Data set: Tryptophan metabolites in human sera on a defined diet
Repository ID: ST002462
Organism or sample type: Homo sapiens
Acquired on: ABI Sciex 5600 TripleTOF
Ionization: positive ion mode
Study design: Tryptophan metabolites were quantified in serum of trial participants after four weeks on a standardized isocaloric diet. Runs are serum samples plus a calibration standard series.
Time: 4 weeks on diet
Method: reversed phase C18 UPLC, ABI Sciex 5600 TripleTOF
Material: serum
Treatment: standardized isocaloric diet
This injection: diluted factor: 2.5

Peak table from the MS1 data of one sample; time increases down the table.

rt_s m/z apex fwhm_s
909 481.404 1.1e2 25
909 369.347 8.8e1 23
909 282.309 8.7e1 16
909 469.036 8.1e1 18
909 446.885 5.0e1 14
911 489.381 3.7e2 12
911 295.258 2.3e2 21
911 463.357 2.0e2 14
911 449.362 1.6e2 16
911 371.142 1.3e2 166
911 456.344 1.2e2 18
911 375.294 1.1e2 37
911 404.836 1.1e2 14
911 402.812 1.1e2 18
911 456.005 8.7e1 21
911 417.835 8.3e1 25
911 394.383 8.2e1 16
911 143.971 8.1e1 60
911 215.148 7.6e1 64
911 293.243 7.5e1 23
911 145.136 6.2e1 16
911 431.803 5.2e1 12
913 361.313 2.0e2 37
913 439.386 1.8e2 23
913 462.385 1.4e2 34
913 311.216 1.2e2 9
915 125.106 6.0e2 7
915 251.226 3.5e2 18
915 375.365 2.7e2 7
915 310.269 2.0e2 18
915 344.328 1.3e2 46
915 299.254 1.2e2 16
915 81.075 1.1e2 28
915 348.321 1.0e2 18
915 235.194 7.6e1 28
918 281.278 3.8e2 28
918 321.275 3.6e2 21
918 209.210 2.6e2 14
918 261.176 2.3e2 28
918 436.393 1.5e2 14
